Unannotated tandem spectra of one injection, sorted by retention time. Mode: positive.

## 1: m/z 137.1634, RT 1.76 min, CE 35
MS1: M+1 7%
mz <- c(59.0801, 60.0864, 61.0926, 74.1019, 75.1082, 77.1127, 90.0856, 118.1247, 118.1469, 119.1310, 119.1533, 120.1373, 137.1635)
intensity <- c(11, 23, 9, 9, 32, 8, 5, 19, 7, 20, 7, 10, 999)

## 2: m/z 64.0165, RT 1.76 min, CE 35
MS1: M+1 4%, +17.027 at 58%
mz <- c(51.7513, 53.6642, 60.1236, 60.6381, 62.4802, 64.0189)
intensity <- c(422, 366, 426, 366, 354, 999)

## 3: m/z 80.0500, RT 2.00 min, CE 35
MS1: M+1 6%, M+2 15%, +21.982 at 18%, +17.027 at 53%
mz <- c(53.0393, 80.0500)
intensity <- c(6, 999)

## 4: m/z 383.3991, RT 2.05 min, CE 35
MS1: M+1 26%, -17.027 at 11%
mz <- c(90.9584, 116.9102, 128.9537, 145.0862, 154.0774, 180.9116, 193.1331, 193.9210, 226.9258, 313.1741, 365.2074)
intensity <- c(135, 167, 266, 144, 127, 133, 999, 155, 153, 169, 159)

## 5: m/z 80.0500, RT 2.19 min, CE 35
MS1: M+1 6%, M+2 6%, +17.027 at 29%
mz <- c(53.0394, 80.0501)
intensity <- c(5, 999)

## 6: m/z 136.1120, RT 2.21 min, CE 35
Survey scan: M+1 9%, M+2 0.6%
mz <- c(121.0888, 136.1121)
intensity <- c(18, 999)

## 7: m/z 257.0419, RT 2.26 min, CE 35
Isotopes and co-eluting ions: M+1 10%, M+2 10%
mz <- c(83.0861, 140.9949, 158.1542, 182.0619, 204.0994, 220.7759, 220.7889, 240.1217, 257.0413)
intensity <- c(313, 326, 315, 297, 322, 559, 999, 346, 697)

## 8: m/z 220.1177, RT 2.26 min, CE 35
mz <- c(101.0603, 161.0960, 164.1069, 203.1064)
intensity <- c(64, 999, 46, 77)

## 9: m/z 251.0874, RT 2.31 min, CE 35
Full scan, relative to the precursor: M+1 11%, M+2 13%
mz <- c(103.0242, 109.0262, 132.8211, 133.0347, 150.0250, 151.0453, 154.0346, 156.0504, 159.0498, 161.0658, 179.0764, 184.0817, 191.1543, 202.0922, 205.0558, 210.0609, 223.0665, 228.0389, 228.0715, 241.9875, 246.0815, 251.0874)
intensity <- c(66, 87, 48, 443, 57, 423, 86, 73, 88, 122, 117, 207, 75, 264, 696, 211, 131, 75, 999, 368, 121, 286)

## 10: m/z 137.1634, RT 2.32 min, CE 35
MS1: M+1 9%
mz <- c(60.0863, 73.9641, 75.1081, 92.0215, 100.0816, 109.1500, 118.1245, 119.1310, 122.0919, 133.1032, 137.1635)
intensity <- c(22, 15, 29, 16, 16, 13, 18, 27, 30, 17, 999)

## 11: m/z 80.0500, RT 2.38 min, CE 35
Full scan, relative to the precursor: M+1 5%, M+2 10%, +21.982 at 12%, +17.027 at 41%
mz <- c(80.0501)
intensity <- c(999)

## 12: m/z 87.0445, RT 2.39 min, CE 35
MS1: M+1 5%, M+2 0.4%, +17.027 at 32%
mz <- c(69.0341, 70.0658, 87.0446)
intensity <- c(6, 122, 999)

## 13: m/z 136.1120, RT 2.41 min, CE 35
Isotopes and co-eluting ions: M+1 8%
mz <- c(121.0887, 136.1121)
intensity <- c(17, 999)

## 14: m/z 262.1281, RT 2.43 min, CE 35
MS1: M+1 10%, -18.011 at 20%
mz <- c(73.8917, 73.9517, 101.0601, 105.9320, 126.0241, 128.1483, 129.0545, 143.0701, 147.0651, 196.1053, 205.1227, 205.1344, 216.1379, 227.0914, 244.1333, 262.1270)
intensity <- c(395, 345, 547, 306, 318, 336, 408, 440, 494, 348, 607, 429, 403, 839, 999, 691)

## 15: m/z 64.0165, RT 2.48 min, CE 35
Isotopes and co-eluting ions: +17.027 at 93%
mz <- c(57.6641, 64.0189)
intensity <- c(608, 999)

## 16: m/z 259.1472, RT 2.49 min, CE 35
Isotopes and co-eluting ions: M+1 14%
mz <- c(57.0707, 88.8621, 121.1020, 145.9309, 158.0490, 175.1118, 199.1481, 217.1591, 231.1744)
intensity <- c(608, 342, 402, 343, 364, 489, 481, 999, 485)

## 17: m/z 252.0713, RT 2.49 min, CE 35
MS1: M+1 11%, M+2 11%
mz <- c(62.9825, 117.0399, 135.0498, 136.0618, 143.0189, 161.0294, 179.0401, 184.0457, 201.0607, 211.0453, 211.0578, 229.0556, 247.0661, 252.0715)
intensity <- c(46, 46, 45, 53, 45, 352, 223, 52, 43, 48, 47, 999, 47, 231)

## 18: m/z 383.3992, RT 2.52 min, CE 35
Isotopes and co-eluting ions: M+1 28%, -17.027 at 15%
mz <- c(54.0140, 57.0638, 80.9389, 87.9216, 89.9427, 109.0265, 175.1431, 193.1336, 226.9169, 240.8918, 251.0372, 313.1751)
intensity <- c(198, 166, 160, 185, 171, 206, 165, 999, 279, 148, 348, 375)

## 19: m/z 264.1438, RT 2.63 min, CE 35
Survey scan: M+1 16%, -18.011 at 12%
mz <- c(50.9466, 148.1122, 194.1180)
intensity <- c(204, 999, 430)

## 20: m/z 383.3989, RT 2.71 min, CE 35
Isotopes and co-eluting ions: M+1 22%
mz <- c(75.0747, 81.0706, 83.9090, 141.9544, 152.9410, 193.1340, 197.9226, 219.0998, 227.0049, 361.8988, 379.3430, 381.2901)
intensity <- c(142, 170, 133, 295, 149, 999, 147, 744, 156, 153, 182, 170)

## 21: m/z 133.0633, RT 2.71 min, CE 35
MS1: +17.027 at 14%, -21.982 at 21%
mz <- c(64.9478, 72.0814, 75.0948, 87.0241)
intensity <- c(809, 896, 999, 776)

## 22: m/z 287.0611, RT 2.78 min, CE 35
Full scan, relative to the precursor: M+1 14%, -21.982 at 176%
mz <- c(87.9775, 222.0735, 287.0612)
intensity <- c(999, 57, 599)

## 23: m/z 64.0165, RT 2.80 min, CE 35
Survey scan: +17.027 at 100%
mz <- c(50.2951, 64.0189)
intensity <- c(610, 999)

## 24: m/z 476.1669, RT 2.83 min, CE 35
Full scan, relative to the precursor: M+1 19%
mz <- c(112.0734, 144.9930, 147.0031, 218.1260, 226.0590, 233.0395, 234.0771, 251.0469, 252.0499, 307.1091, 308.1119, 334.0916, 363.1718, 364.1752, 420.2354)
intensity <- c(78, 284, 75, 197, 66, 98, 999, 141, 103, 44, 69, 42, 57, 152, 51)

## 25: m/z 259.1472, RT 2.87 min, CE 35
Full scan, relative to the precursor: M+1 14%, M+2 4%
mz <- c(54.8952, 54.9235, 57.0707, 79.0747, 161.0966, 171.1167, 213.1627, 216.9212, 217.1584, 231.1748)
intensity <- c(110, 117, 133, 117, 118, 141, 127, 999, 582, 191)

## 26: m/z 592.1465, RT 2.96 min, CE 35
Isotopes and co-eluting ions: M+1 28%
mz <- c(56.0448, 58.0544, 71.0911, 87.9776, 107.9671, 195.9123, 201.1960, 226.9406, 233.2534, 265.0798, 287.0611, 296.2132, 350.0583, 494.3369, 514.2019)
intensity <- c(155, 138, 164, 213, 785, 165, 177, 259, 153, 999, 401, 163, 296, 171, 159)

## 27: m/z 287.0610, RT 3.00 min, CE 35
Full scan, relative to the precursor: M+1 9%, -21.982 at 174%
mz <- c(87.9775, 217.9767, 222.0734, 287.0611)
intensity <- c(999, 55, 70, 662)

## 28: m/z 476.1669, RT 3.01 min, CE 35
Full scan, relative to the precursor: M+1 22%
mz <- c(57.0707, 79.8877, 87.9773, 112.0738, 144.9932, 147.0028, 148.0062, 218.1237, 218.1368, 234.0426, 234.0770, 251.0470, 252.0503, 273.1312, 308.1117, 363.1740, 364.1758, 368.4252, 420.2372)
intensity <- c(44, 43, 53, 70, 286, 67, 46, 114, 146, 54, 999, 128, 96, 57, 100, 67, 138, 42, 77)

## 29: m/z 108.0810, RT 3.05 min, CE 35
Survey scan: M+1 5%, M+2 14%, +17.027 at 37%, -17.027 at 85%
mz <- c(57.0384, 108.0811)
intensity <- c(7, 999)

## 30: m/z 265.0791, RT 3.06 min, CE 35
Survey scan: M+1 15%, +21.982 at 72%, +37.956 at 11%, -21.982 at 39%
mz <- c(106.1110, 139.0367, 149.0322, 190.0592, 217.1078, 217.1208, 241.9876, 265.0793)
intensity <- c(18, 36, 430, 28, 92, 32, 17, 999)

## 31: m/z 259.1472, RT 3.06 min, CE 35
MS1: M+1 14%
mz <- c(129.8657, 130.0864, 147.1166, 149.0653, 178.1470, 213.1642, 215.1545, 217.1585, 231.1742, 241.1588)
intensity <- c(93, 100, 106, 89, 110, 103, 999, 280, 187, 94)

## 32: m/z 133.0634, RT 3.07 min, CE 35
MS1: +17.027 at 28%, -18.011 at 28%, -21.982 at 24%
mz <- c(124.9326, 133.0640)
intensity <- c(767, 999)

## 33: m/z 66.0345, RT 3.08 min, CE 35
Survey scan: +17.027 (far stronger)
mz <- c(51.2989, 51.7904, 52.1168, 66.0345)
intensity <- c(27, 30, 30, 999)

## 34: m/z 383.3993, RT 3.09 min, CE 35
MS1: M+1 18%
mz <- c(141.9543, 165.1387, 168.8384, 193.1333, 208.9379, 218.8546, 218.8675, 236.8562, 248.1728, 283.3168, 351.9303, 365.2074)
intensity <- c(333, 170, 140, 999, 141, 356, 505, 184, 163, 150, 169, 201)

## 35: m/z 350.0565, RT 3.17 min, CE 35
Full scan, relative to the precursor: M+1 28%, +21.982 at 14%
mz <- c(69.8880, 87.9776, 88.0035, 96.0658, 107.9671, 148.9489, 149.0323, 151.0971, 180.9725, 265.0792, 272.7990, 287.0613)
intensity <- c(51, 59, 46, 56, 999, 50, 152, 57, 62, 760, 61, 131)

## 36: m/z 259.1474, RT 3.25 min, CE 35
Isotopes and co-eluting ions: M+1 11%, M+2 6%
mz <- c(57.0707, 120.0868, 131.9021, 168.1237, 189.1641, 208.9752, 213.1639, 217.1583, 231.1743)
intensity <- c(508, 348, 341, 382, 583, 323, 396, 999, 464)

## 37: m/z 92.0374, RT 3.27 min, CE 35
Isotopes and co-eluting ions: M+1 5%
mz <- c(52.0190, 65.0268, 92.0375)
intensity <- c(999, 147, 94)

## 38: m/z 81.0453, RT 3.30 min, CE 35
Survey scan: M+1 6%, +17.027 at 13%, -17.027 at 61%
mz <- c(52.0190, 54.0346, 81.0453)
intensity <- c(34, 473, 999)

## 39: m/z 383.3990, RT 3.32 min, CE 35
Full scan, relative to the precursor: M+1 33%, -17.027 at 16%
mz <- c(92.9975, 100.8782, 145.0852, 175.8047, 193.1335, 214.1366, 214.1496, 239.8009, 285.3303, 301.9996, 313.1758)
intensity <- c(75, 74, 113, 71, 620, 322, 999, 78, 79, 170, 206)

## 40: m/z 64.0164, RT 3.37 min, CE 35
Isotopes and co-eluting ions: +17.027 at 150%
mz <- c(52.5795, 55.6288, 64.0189)
intensity <- c(859, 691, 999)

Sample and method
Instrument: Q Exactive
Study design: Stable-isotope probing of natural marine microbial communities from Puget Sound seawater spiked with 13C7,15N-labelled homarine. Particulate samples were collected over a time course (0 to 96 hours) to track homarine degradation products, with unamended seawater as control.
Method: HILIC positive mode DDA
Run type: standard
Material: standard mix of compounds in water
Run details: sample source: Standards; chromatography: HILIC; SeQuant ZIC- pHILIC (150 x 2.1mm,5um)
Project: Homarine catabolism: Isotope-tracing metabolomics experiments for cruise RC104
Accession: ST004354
